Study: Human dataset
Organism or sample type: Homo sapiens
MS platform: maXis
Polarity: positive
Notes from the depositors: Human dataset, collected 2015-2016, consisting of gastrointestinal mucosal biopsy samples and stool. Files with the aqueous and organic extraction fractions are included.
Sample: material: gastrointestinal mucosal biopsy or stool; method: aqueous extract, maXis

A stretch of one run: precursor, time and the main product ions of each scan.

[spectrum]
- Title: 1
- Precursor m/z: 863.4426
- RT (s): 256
(127.085) 134
(129.101) 262
(130.047) 125
(145.097) 142
(173.089) 205
(173.127) 999
(174.128) 197
(183.149) 365
(199.071) 143
(201.121) 964
(202.126) 176
(211.142) 416
(212.142) 124
(226.156) 154
(228.132) 166
(243.104) 218
(252.130) 144
(256.123) 161
(259.098) 154
(272.159) 488
(276.115) 142
(297.197) 133
(325.185) 317
(356.191) 143
(373.203) 288
(426.203) 131
(453.238) 402
(554.288) 128

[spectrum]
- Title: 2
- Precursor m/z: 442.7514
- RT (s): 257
(104.051) 186
(110.070) 250
(120.079) 184
(127.088) 230
(129.102) 978
(130.084) 450
(141.064) 181
(143.080) 265
(143.119) 368
(147.111) 497
(157.131) 340
(159.089) 223
(173.127) 748
(183.113) 314
(185.124) 194
(186.128) 179
(199.106) 213
(201.121) 999
(213.084) 211
(228.133) 272
(242.186) 221
(256.162) 209
(260.195) 319
(272.159) 446
(283.170) 240
(343.195) 405
(344.205) 200
(402.268) 306

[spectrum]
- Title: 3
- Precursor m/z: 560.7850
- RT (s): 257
(102.053) 386
(110.069) 670
(120.081) 603
(121.082) 235
(129.100) 999
(130.064) 293
(136.075) 892
(137.078) 311
(147.109) 271
(155.083) 317
(159.085) 234
(171.075) 231
(173.126) 384
(183.110) 225
(185.090) 301
(187.067) 399
(187.104) 320
(201.120) 403
(213.086) 351
(215.135) 311
(217.082) 234
(226.155) 313
(230.113) 240
(235.117) 262
(243.127) 283
(298.102) 241
(344.150) 338
(377.175) 252

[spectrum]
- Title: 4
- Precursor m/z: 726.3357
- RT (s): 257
(102.053) 66
(110.071) 62
(120.080) 51
(129.101) 999
(130.105) 72
(195.111) 48
(197.129) 61
(200.137) 56
(201.085) 48
(209.089) 63
(213.084) 137
(226.117) 229
(228.133) 47
(230.112) 51
(240.131) 226
(243.131) 49
(244.127) 142
(277.149) 50
(294.180) 180
(337.148) 71
(344.121) 89
(373.168) 79
(415.161) 94
(516.206) 57
(544.199) 128
(585.246) 50
(657.285) 53
(726.335) 232

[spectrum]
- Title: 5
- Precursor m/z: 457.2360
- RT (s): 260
(104.048) 220
(110.066) 999
(120.076) 581
(127.082) 179
(129.096) 559
(130.080) 138
(136.069) 131
(143.074) 784
(147.105) 197
(155.075) 205
(156.070) 123
(168.104) 115
(173.119) 167
(185.083) 271
(191.076) 238
(201.114) 285
(213.077) 391
(223.145) 281
(226.144) 234
(235.097) 386
(251.138) 208
(263.090) 183
(283.164) 159
(325.207) 114
(364.218) 158
(366.160) 211
(378.112) 131
(382.229) 134

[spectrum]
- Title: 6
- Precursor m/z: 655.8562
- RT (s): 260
(110.067) 391
(120.074) 521
(129.096) 886
(130.084) 240
(136.068) 295
(143.111) 254
(159.084) 270
(166.053) 276
(171.106) 328
(187.096) 261
(213.077) 265
(237.113) 655
(238.112) 243
(242.176) 368
(258.099) 248
(262.128) 335
(284.151) 319
(294.131) 577
(299.194) 280
(312.140) 999
(313.144) 329
(355.176) 372
(383.174) 938
(414.216) 293
(430.212) 316
(432.223) 338
(469.290) 311
(655.858) 383

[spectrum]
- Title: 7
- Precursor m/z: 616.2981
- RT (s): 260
(110.066) 271
(120.075) 317
(129.096) 350
(130.058) 115
(136.071) 125
(153.096) 117
(157.053) 177
(169.125) 229
(172.103) 116
(173.120) 999
(174.121) 162
(187.097) 181
(197.119) 192
(199.096) 119
(201.110) 338
(211.141) 131
(226.110) 136
(226.145) 122
(229.144) 236
(244.080) 254
(270.133) 221
(283.164) 122
(288.138) 142
(357.166) 137
(367.219) 116
(444.176) 170
(491.219) 236
(539.980) 150

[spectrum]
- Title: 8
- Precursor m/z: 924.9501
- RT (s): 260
(120.076) 632
(129.095) 575
(159.086) 530
(173.120) 885
(187.062) 616
(201.110) 901
(230.101) 538
(240.128) 546
(244.116) 726
(268.155) 657
(270.130) 999
(288.141) 718
(321.140) 567
(329.171) 587
(339.150) 583
(398.190) 595
(408.172) 673
(426.178) 559
(444.189) 779
(445.188) 559
(491.222) 718
(511.267) 587
(557.259) 709
(575.274) 657
(703.324) 669
(756.347) 795
(775.372) 722
(778.348) 754

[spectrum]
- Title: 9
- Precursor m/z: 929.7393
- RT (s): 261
(101.068) 299
(110.068) 274
(115.078) 442
(120.076) 354
(129.096) 359
(130.057) 434
(155.073) 457
(159.083) 562
(171.105) 334
(171.131) 274
(173.085) 387
(200.095) 314
(201.078) 999
(211.135) 284
(216.105) 269
(218.104) 371
(258.138) 324
(285.103) 269
(323.115) 271
(357.196) 404
(365.151) 264
(415.183) 494
(488.725) 271
(541.212) 276
(558.239) 364
(560.242) 269
(707.792) 291
(791.341) 331

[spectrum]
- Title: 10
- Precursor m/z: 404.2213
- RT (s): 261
(104.048) 119
(105.048) 80
(110.066) 178
(120.075) 811
(129.096) 163
(130.079) 300
(141.094) 88
(143.111) 286
(147.105) 239
(156.070) 115
(158.084) 69
(160.091) 81
(169.124) 133
(172.105) 999
(195.099) 74
(212.095) 122
(217.125) 382
(219.137) 518
(220.145) 140
(233.153) 154
(234.153) 66
(247.132) 251
(261.146) 119
(281.183) 68
(304.149) 158
(317.201) 323
(318.205) 72
(354.205) 67

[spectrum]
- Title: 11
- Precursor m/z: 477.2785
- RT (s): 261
(110.065) 493
(120.072) 271
(129.095) 378
(136.067) 324
(143.110) 168
(147.104) 269
(155.073) 819
(159.082) 211
(177.024) 175
(183.139) 216
(187.064) 172
(187.098) 189
(195.071) 164
(199.170) 999
(201.111) 320
(213.073) 188
(218.139) 174
(225.089) 177
(226.142) 277
(227.161) 341
(253.087) 165
(284.110) 937
(300.141) 162
(354.125) 173
(364.179) 176
(369.189) 168
(397.185) 291
(468.219) 175

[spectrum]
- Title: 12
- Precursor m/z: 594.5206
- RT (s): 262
(102.050) 258
(110.066) 579
(111.068) 240
(120.075) 425
(129.095) 999
(130.095) 304
(136.068) 416
(143.110) 465
(147.103) 236
(169.086) 387
(171.103) 465
(173.118) 331
(175.108) 497
(201.112) 647
(213.080) 319
(215.093) 344
(226.105) 230
(226.144) 549
(229.105) 542
(234.121) 287
(240.118) 306
(242.137) 282
(244.151) 254
(253.076) 242
(313.137) 257
(330.150) 252
(413.149) 260
(441.149) 255

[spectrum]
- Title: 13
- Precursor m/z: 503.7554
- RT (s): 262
(104.051) 243
(110.065) 503
(120.073) 999
(127.044) 313
(129.095) 788
(130.078) 348
(132.093) 285
(136.065) 552
(143.109) 640
(172.106) 531
(183.103) 229
(183.139) 245
(186.114) 587
(187.097) 302
(197.092) 259
(199.096) 295
(200.174) 274
(201.115) 394
(203.053) 485
(211.129) 255
(213.077) 262
(217.125) 438
(226.143) 276
(227.089) 251
(235.095) 280
(274.088) 378
(313.210) 280
(469.268) 283

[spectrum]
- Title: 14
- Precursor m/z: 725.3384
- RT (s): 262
(102.049) 286
(110.066) 436
(120.076) 618
(126.046) 328
(129.095) 999
(141.092) 255
(143.072) 286
(143.112) 271
(155.072) 355
(159.083) 291
(167.110) 247
(173.119) 275
(175.063) 509
(183.140) 500
(195.099) 431
(200.127) 600
(201.108) 313
(213.075) 261
(226.142) 263
(228.121) 300
(237.115) 300
(240.119) 250
(284.108) 347
(302.111) 299
(355.141) 280
(544.246) 254
(547.578) 292
(579.939) 265

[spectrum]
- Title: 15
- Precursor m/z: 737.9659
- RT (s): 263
(110.067) 187
(117.062) 195
(129.098) 373
(136.071) 195
(143.078) 226
(145.056) 510
(173.048) 171
(185.122) 212
(186.118) 187
(187.066) 228
(187.102) 193
(215.096) 250
(217.076) 168
(219.075) 225
(244.086) 196
(247.065) 237
(258.100) 275
(260.079) 999
(261.084) 175
(283.167) 521
(286.096) 288
(328.176) 436
(331.115) 490
(346.131) 297
(356.146) 223
(357.139) 232
(384.138) 312
(402.151) 498

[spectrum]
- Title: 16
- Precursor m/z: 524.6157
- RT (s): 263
(103.051) 68
(120.077) 999
(121.081) 89
(129.099) 284
(136.070) 71
(157.128) 84
(159.071) 150
(159.108) 288
(171.069) 72
(173.123) 132
(175.114) 208
(185.123) 119
(187.101) 201
(201.116) 70
(212.132) 65
(216.128) 121
(233.157) 596
(234.160) 78
(240.127) 149
(254.142) 72
(256.119) 66
(258.138) 62
(261.152) 226
(270.136) 169
(288.146) 67
(338.170) 59
(339.159) 60
(357.166) 60

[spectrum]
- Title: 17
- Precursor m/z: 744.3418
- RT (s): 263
(110.066) 99
(129.097) 497
(186.118) 313
(187.063) 114
(187.103) 95
(201.114) 111
(215.102) 101
(230.108) 95
(247.104) 480
(248.105) 158
(260.079) 363
(270.101) 91
(283.167) 999
(284.171) 155
(286.093) 91
(313.104) 108
(331.112) 198
(346.131) 96
(356.143) 123
(357.129) 102
(374.153) 109
(384.138) 137
(402.150) 468
(403.158) 125
(515.233) 209
(529.261) 497
(530.266) 148
(628.324) 94

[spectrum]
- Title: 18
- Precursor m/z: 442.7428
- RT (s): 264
(104.051) 183
(110.069) 211
(120.077) 163
(127.084) 210
(129.098) 722
(130.082) 274
(136.072) 162
(143.077) 556
(147.108) 231
(155.077) 249
(173.124) 210
(183.107) 352
(183.142) 184
(185.086) 249
(191.079) 197
(200.133) 206
(201.117) 999
(202.120) 194
(213.081) 813
(226.147) 473
(228.126) 129
(229.110) 318
(283.170) 213
(326.161) 172
(344.129) 138
(382.234) 259
(411.256) 137
(441.182) 185

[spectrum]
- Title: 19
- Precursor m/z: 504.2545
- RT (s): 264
(110.068) 304
(120.077) 806
(129.100) 999
(130.098) 208
(132.074) 220
(136.071) 787
(141.099) 230
(147.108) 281
(155.114) 176
(156.095) 198
(158.093) 194
(159.083) 176
(170.102) 175
(183.143) 296
(186.116) 800
(201.116) 194
(205.090) 207
(229.113) 179
(233.151) 249
(235.137) 222
(245.126) 251
(264.130) 195
(287.136) 258
(288.076) 181
(312.121) 213
(349.172) 258
(448.237) 196
(462.262) 209

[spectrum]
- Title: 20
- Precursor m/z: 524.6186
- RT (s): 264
(110.069) 55
(120.078) 999
(121.081) 80
(129.099) 302
(136.072) 48
(157.130) 51
(159.072) 74
(159.108) 226
(161.088) 48
(171.071) 73
(173.123) 69
(175.114) 150
(185.124) 72
(187.103) 120
(189.082) 55
(201.120) 47
(216.129) 119
(233.159) 354
(234.162) 73
(240.129) 95
(252.127) 53
(254.144) 80
(256.122) 63
(261.153) 124
(270.138) 115
(288.148) 52
(321.147) 49
(338.174) 48

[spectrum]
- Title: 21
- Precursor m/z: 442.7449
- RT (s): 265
(104.049) 188
(110.069) 105
(127.084) 147
(129.099) 516
(130.081) 176
(141.099) 130
(143.077) 419
(147.109) 188
(155.078) 277
(156.097) 107
(183.108) 306
(184.098) 94
(185.088) 166
(191.080) 209
(200.135) 156
(201.118) 999
(202.121) 125
(213.082) 514
(226.149) 391
(228.127) 146
(229.112) 286
(246.175) 159
(265.159) 104
(283.169) 219
(326.160) 101
(343.153) 204
(382.236) 118
(441.188) 153

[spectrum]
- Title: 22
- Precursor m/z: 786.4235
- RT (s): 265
(110.069) 480
(120.077) 839
(129.099) 559
(147.071) 172
(157.128) 149
(171.075) 178
(175.114) 158
(187.104) 290
(199.104) 193
(213.084) 226
(215.133) 179
(217.076) 182
(226.115) 268
(233.159) 999
(234.166) 143
(240.124) 351
(261.153) 610
(262.157) 286
(316.149) 195
(332.187) 194
(401.203) 207
(429.232) 171
(490.285) 184
(553.294) 190
(654.340) 213
(656.345) 305
(767.424) 170
(786.420) 555

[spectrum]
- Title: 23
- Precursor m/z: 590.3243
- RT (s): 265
(104.050) 249
(110.069) 170
(120.078) 197
(127.085) 162
(129.099) 999
(130.085) 150
(136.073) 148
(137.074) 131
(143.078) 181
(155.077) 227
(169.128) 141
(173.122) 233
(183.107) 141
(185.087) 447
(187.102) 274
(191.082) 266
(200.134) 219
(201.117) 571
(213.082) 655
(214.088) 147
(226.149) 188
(246.176) 232
(283.165) 188
(298.166) 140
(344.135) 204
(382.236) 193
(441.186) 193
(528.334) 188

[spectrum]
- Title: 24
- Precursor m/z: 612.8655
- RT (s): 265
(110.068) 55
(120.078) 68
(129.099) 213
(130.082) 48
(136.073) 44
(141.097) 64
(155.113) 42
(169.092) 69
(197.087) 61
(215.096) 172
(215.133) 999
(216.137) 108
(237.118) 52
(240.129) 81
(242.177) 55
(258.137) 40
(286.170) 133
(300.185) 49
(301.179) 42
(310.166) 40
(328.177) 68
(329.176) 55
(585.313) 63
(612.865) 83

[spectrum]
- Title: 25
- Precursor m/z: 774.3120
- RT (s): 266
(115.080) 50
(129.096) 94
(130.044) 59
(136.070) 48
(143.074) 92
(158.037) 342
(185.118) 53
(187.098) 72
(201.113) 76
(203.056) 190
(231.050) 387
(232.052) 57
(273.058) 421
(274.061) 54
(298.123) 54
(342.077) 102
(360.085) 115
(370.069) 126
(388.079) 999
(389.081) 128
(455.151) 72
(473.164) 396
(474.163) 52
(501.157) 704
(502.160) 139
(572.192) 491
(573.189) 123
(643.221) 101

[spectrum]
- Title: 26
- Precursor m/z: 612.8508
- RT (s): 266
(110.066) 146
(120.074) 113
(129.095) 394
(141.092) 101
(143.075) 86
(167.079) 85
(169.088) 112
(169.127) 100
(180.092) 79
(197.121) 78
(201.111) 158
(213.078) 101
(215.091) 262
(215.128) 999
(216.130) 149
(226.108) 76
(226.143) 75
(238.108) 79
(240.120) 87
(242.175) 101
(282.164) 87
(286.161) 170
(300.176) 152
(310.159) 92
(328.169) 146
(567.283) 91
(585.297) 101
(612.857) 165

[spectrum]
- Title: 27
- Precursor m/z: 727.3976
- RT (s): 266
(102.048) 118
(110.066) 244
(120.074) 148
(129.094) 266
(159.081) 213
(173.120) 125
(183.141) 164
(184.099) 135
(185.120) 163
(187.098) 133
(195.072) 124
(195.102) 145
(200.128) 265
(201.111) 241
(212.092) 999
(213.083) 152
(215.129) 124
(217.071) 138
(228.121) 261
(259.079) 136
(283.122) 165
(297.176) 285
(325.169) 581
(439.229) 119
(456.258) 562
(527.293) 154
(596.310) 194
(727.403) 135

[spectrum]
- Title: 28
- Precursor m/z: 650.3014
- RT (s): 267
(101.065) 243
(102.051) 243
(110.066) 498
(120.075) 315
(129.096) 721
(130.059) 304
(136.068) 999
(141.094) 253
(145.088) 261
(147.105) 289
(157.124) 227
(159.083) 933
(169.124) 295
(172.102) 233
(173.121) 230
(178.124) 330
(183.104) 314
(183.140) 334
(185.154) 259
(193.087) 527
(200.126) 342
(216.123) 224
(226.142) 332
(228.123) 289
(243.123) 221
(252.095) 216
(301.133) 544
(327.156) 209

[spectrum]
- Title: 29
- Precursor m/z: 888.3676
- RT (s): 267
(110.063) 149
(129.097) 242
(130.098) 145
(181.088) 154
(197.123) 117
(199.103) 154
(203.056) 168
(212.092) 402
(215.089) 128
(227.095) 137
(283.124) 410
(284.120) 122
(315.132) 124
(330.112) 328
(351.187) 217
(385.144) 155
(388.076) 116
(411.202) 177
(428.228) 999
(429.227) 282
(433.147) 118
(461.152) 138
(572.187) 204
(612.238) 125
(643.217) 120
(644.224) 119
(743.261) 247
(888.376) 223

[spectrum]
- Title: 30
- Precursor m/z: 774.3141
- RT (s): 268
(120.072) 55
(129.097) 81
(143.075) 91
(158.037) 253
(159.084) 71
(187.096) 87
(201.113) 86
(203.056) 145
(203.129) 72
(231.049) 501
(232.051) 58
(273.058) 380
(298.124) 62
(324.065) 60
(342.076) 76
(360.086) 82
(370.066) 101
(388.080) 999
(389.081) 196
(390.083) 54
(455.154) 113
(473.165) 358
(474.167) 98
(501.158) 680
(502.162) 181
(572.191) 492
(573.196) 143
(643.224) 94

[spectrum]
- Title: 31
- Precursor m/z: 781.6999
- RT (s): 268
(129.094) 232
(130.043) 438
(143.074) 524
(147.069) 950
(169.087) 344
(201.076) 245
(214.108) 863
(218.102) 705
(226.106) 313
(240.123) 605
(244.116) 314
(257.150) 319
(285.140) 999
(311.155) 583
(328.180) 461
(356.177) 772
(382.188) 508
(399.214) 220
(427.208) 688
(428.205) 271
(453.222) 284
(498.240) 478
(499.238) 317
(524.254) 278
(569.277) 652
(570.269) 358
(588.272) 254
(640.311) 429

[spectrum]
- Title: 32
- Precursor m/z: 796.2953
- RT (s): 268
(110.066) 169
(115.082) 130
(120.073) 210
(129.096) 172
(143.074) 258
(147.070) 125
(169.090) 234
(214.108) 550
(227.094) 133
(240.122) 137
(267.136) 154
(285.141) 526
(295.129) 172
(296.138) 113
(311.160) 176
(356.177) 213
(372.139) 121
(382.185) 145
(409.215) 133
(410.055) 113
(427.205) 113
(454.239) 117
(498.245) 155
(524.250) 233
(639.269) 114
(683.218) 231
(684.222) 117
(796.297) 999

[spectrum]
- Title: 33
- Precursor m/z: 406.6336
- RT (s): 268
(120.072) 190
(127.083) 463
(129.094) 230
(130.046) 230
(130.079) 182
(132.097) 153
(136.069) 442
(141.093) 175
(155.073) 999
(169.126) 582
(197.114) 181
(212.118) 249
(213.096) 219
(214.111) 159
(219.068) 190
(222.101) 212
(227.052) 205
(234.115) 155
(235.084) 175
(239.156) 162
(252.119) 297
(266.172) 277
(284.143) 160
(312.108) 347
(323.184) 205
(336.029) 208
(348.155) 160
(356.149) 171

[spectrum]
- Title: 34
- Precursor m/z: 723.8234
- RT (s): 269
(101.067) 244
(110.066) 582
(120.075) 391
(129.096) 735
(136.068) 951
(143.110) 376
(155.074) 436
(157.126) 387
(173.118) 339
(185.121) 279
(199.099) 304
(201.112) 233
(211.134) 241
(213.075) 241
(225.084) 268
(226.142) 422
(229.105) 241
(230.109) 309
(235.135) 301
(240.090) 266
(241.070) 254
(259.082) 999
(263.126) 256
(356.167) 248
(404.121) 271
(422.137) 542
(455.230) 243
(579.275) 238

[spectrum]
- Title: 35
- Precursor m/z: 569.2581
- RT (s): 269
(101.068) 82
(110.069) 562
(118.083) 58
(120.078) 233
(136.072) 391
(166.057) 115
(174.086) 81
(183.109) 98
(192.096) 145
(193.093) 71
(195.082) 87
(207.118) 117
(225.094) 70
(228.127) 59
(229.112) 120
(235.113) 289
(236.114) 51
(237.118) 999
(238.121) 154
(257.134) 105
(265.111) 186
(283.135) 70
(285.128) 69
(382.178) 76
(397.673) 69
(400.152) 122
(441.189) 77
(497.202) 62

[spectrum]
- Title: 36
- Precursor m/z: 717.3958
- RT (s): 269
(120.078) 466
(129.098) 597
(136.072) 332
(173.123) 382
(185.126) 384
(201.119) 676
(216.129) 322
(226.112) 463
(244.123) 507
(264.129) 341
(272.154) 999
(313.142) 739
(327.158) 450
(329.171) 320
(331.154) 560
(384.178) 321
(398.200) 371
(398.228) 501
(416.241) 493
(426.225) 716
(444.234) 505
(487.274) 339
(497.260) 766
(515.269) 844
(568.294) 510
(569.300) 337
(586.309) 470
(717.400) 454

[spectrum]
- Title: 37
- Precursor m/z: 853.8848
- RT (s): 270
(110.070) 183
(120.078) 246
(129.101) 123
(136.073) 200
(187.106) 109
(200.098) 133
(207.120) 141
(228.128) 205
(229.112) 174
(235.113) 339
(237.117) 999
(238.120) 165
(265.112) 779
(266.115) 115
(285.129) 118
(317.176) 125
(344.141) 104
(382.178) 103
(412.176) 102
(489.713) 109
(497.196) 119
(598.774) 118
(599.272) 142
(647.796) 185
(648.297) 170
(648.799) 120
(795.834) 107
(853.879) 427

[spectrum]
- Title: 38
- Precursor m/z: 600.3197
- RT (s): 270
(110.070) 340
(120.079) 999
(129.099) 720
(130.100) 162
(136.072) 204
(138.125) 142
(139.083) 138
(143.114) 158
(147.109) 272
(159.085) 156
(169.092) 285
(169.131) 147
(171.108) 246
(173.126) 246
(175.114) 136
(183.108) 215
(183.144) 160
(185.088) 204
(191.106) 146
(199.102) 135
(201.119) 155
(213.081) 194
(226.150) 137
(237.123) 177
(242.142) 233
(343.150) 145
(366.172) 143
(492.225) 137

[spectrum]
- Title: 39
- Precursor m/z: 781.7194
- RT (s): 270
(120.078) 747
(129.100) 999
(141.100) 435
(143.080) 465
(147.074) 393
(147.107) 393
(169.095) 542
(171.108) 608
(187.101) 591
(201.122) 382
(213.081) 504
(214.112) 632
(226.110) 501
(226.152) 403
(244.130) 457
(285.147) 410
(311.162) 482
(313.180) 393
(327.161) 401
(328.182) 403
(345.178) 455
(356.183) 625
(382.197) 557
(427.219) 839
(498.255) 619
(552.260) 382
(569.289) 570
(779.359) 369

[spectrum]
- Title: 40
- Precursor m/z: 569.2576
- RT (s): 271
(101.069) 59
(110.068) 601
(111.073) 62
(120.078) 274
(129.099) 67
(136.072) 343
(166.056) 177
(174.086) 76
(183.107) 97
(192.097) 165
(193.093) 71
(195.082) 83
(207.119) 118
(219.107) 56
(225.093) 68
(228.127) 53
(229.112) 106
(235.113) 273
(237.117) 999
(238.119) 157
(257.133) 121
(265.111) 260
(283.138) 101
(285.125) 97
(369.159) 56
(382.177) 56
(400.152) 75
(497.201) 67

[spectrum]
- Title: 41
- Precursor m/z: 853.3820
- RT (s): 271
(110.069) 383
(120.076) 486
(129.099) 721
(136.072) 363
(166.056) 259
(169.129) 205
(183.143) 366
(200.097) 233
(228.130) 338
(229.116) 412
(235.111) 319
(237.118) 999
(243.123) 207
(265.109) 879
(266.114) 299
(382.176) 212
(412.174) 251
(481.195) 214
(482.189) 219
(487.240) 242
(599.282) 240
(647.795) 240
(648.306) 236
(685.305) 198
(721.823) 267
(795.337) 218
(844.411) 210
(853.379) 592

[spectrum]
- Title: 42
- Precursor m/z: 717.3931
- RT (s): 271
(110.068) 781
(120.078) 867
(129.098) 999
(130.060) 414
(136.072) 666
(155.077) 463
(159.085) 438
(169.093) 571
(173.087) 450
(173.124) 793
(183.142) 365
(187.070) 450
(187.102) 394
(199.102) 360
(201.120) 497
(213.082) 536
(244.129) 747
(272.153) 791
(325.177) 468
(327.158) 431
(331.150) 800
(366.114) 429
(398.191) 433
(398.228) 517
(416.219) 414
(426.219) 583
(444.235) 392
(448.199) 409

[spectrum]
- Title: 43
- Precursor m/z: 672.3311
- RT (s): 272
(110.070) 362
(120.078) 288
(129.098) 999
(130.057) 195
(136.072) 427
(155.075) 400
(159.086) 367
(171.073) 262
(173.123) 554
(188.066) 303
(195.081) 213
(197.124) 231
(200.098) 192
(201.120) 358
(205.092) 366
(213.079) 412
(215.099) 213
(215.134) 309
(217.077) 199
(226.147) 193
(229.148) 223
(231.091) 248
(244.121) 237
(244.158) 508
(298.116) 317
(302.143) 196
(326.175) 217
(369.169) 233

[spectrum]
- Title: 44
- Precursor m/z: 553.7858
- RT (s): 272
(104.049) 215
(110.068) 476
(120.079) 497
(121.079) 191
(127.084) 199
(129.098) 999
(136.071) 218
(141.101) 193
(147.108) 313
(173.124) 310
(185.087) 224
(186.090) 197
(187.101) 299
(201.116) 343
(205.092) 224
(213.084) 301
(215.095) 245
(217.130) 685
(226.148) 215
(244.160) 646
(245.124) 417
(245.167) 181
(261.153) 213
(312.151) 203
(330.169) 276
(331.183) 260
(348.179) 180
(376.157) 215

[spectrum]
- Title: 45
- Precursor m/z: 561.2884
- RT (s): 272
(110.068) 213
(129.098) 123
(132.076) 61
(144.075) 53
(146.056) 288
(159.086) 206
(164.113) 41
(166.056) 224
(188.065) 999
(189.069) 166
(199.100) 67
(205.091) 290
(206.095) 40
(209.134) 91
(220.101) 156
(223.150) 57
(227.096) 55
(237.127) 531
(238.128) 69
(240.126) 43
(251.143) 94
(318.170) 72
(350.208) 197
(352.186) 63
(356.134) 83
(451.252) 122

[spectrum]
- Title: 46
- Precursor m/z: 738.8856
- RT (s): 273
(110.069) 623
(119.048) 367
(120.077) 508
(127.081) 389
(129.097) 999
(136.072) 590
(145.092) 387
(155.076) 515
(156.076) 490
(169.093) 290
(169.130) 297
(171.104) 335
(201.117) 414
(204.089) 329
(212.138) 295
(213.083) 511
(215.133) 659
(226.145) 306
(258.136) 378
(297.146) 310
(326.127) 310
(342.164) 322
(353.199) 313
(373.150) 297
(456.226) 340
(484.246) 335
(503.268) 317
(597.284) 304

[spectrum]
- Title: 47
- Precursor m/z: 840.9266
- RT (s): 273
(110.068) 444
(120.076) 437
(129.101) 439
(157.131) 180
(159.086) 293
(166.058) 300
(169.127) 185
(173.090) 218
(181.088) 200
(185.084) 197
(187.067) 191
(188.065) 258
(205.091) 423
(220.101) 199
(237.126) 999
(256.113) 215
(318.172) 346
(350.212) 440
(352.184) 181
(358.144) 241
(380.182) 225
(412.204) 303
(423.260) 206
(451.254) 289
(660.332) 196
(682.359) 242
(738.872) 315
(840.926) 209

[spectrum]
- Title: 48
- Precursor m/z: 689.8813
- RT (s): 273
(110.070) 218
(120.076) 392
(129.097) 405
(136.073) 235
(141.098) 587
(147.072) 276
(169.091) 793
(170.093) 193
(171.106) 182
(173.123) 196
(183.107) 336
(183.141) 254
(187.068) 188
(199.099) 224
(201.116) 274
(209.100) 185
(226.149) 182
(229.111) 999
(237.116) 320
(240.165) 200
(247.118) 265
(265.111) 176
(268.157) 334
(269.156) 219
(373.161) 211
(397.194) 457
(410.264) 195
(514.268) 506

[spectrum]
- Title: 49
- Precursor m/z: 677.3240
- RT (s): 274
(110.072) 468
(120.080) 196
(129.101) 264
(131.082) 288
(132.101) 376
(159.077) 596
(181.108) 318
(183.113) 179
(192.074) 365
(203.137) 559
(209.101) 916
(212.102) 694
(230.114) 182
(237.128) 409
(283.138) 336
(290.167) 280
(308.170) 383
(383.660) 186
(423.194) 291
(440.681) 343
(476.201) 481
(476.700) 360
(538.221) 434
(539.224) 211
(641.267) 223
(669.263) 999
(670.269) 318
(671.265) 212

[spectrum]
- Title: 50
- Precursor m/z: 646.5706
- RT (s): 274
(104.051) 223
(110.071) 266
(120.080) 839
(129.102) 329
(136.076) 150
(158.093) 95
(171.111) 127
(173.127) 96
(175.118) 259
(181.098) 106
(187.106) 97
(201.123) 102
(206.099) 401
(207.111) 358
(208.115) 96
(209.102) 132
(230.148) 124
(233.163) 209
(251.119) 999
(252.121) 131
(261.156) 123
(266.122) 127
(279.115) 262
(282.143) 95
(304.160) 93
(330.179) 164
(488.279) 189
(617.322) 91

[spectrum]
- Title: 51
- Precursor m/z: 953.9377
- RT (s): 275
(129.103) 232
(186.124) 201
(217.083) 177
(229.116) 148
(260.084) 357
(283.174) 451
(315.125) 141
(328.191) 168
(331.125) 267
(332.120) 215
(346.139) 201
(357.144) 160
(374.164) 197
(384.150) 244
(402.161) 999
(403.163) 244
(431.182) 190
(487.251) 216
(515.246) 401
(516.245) 165
(560.208) 146
(614.314) 207
(665.258) 332
(842.371) 171
(860.386) 143
(947.424) 588
(948.427) 274
(949.434) 132
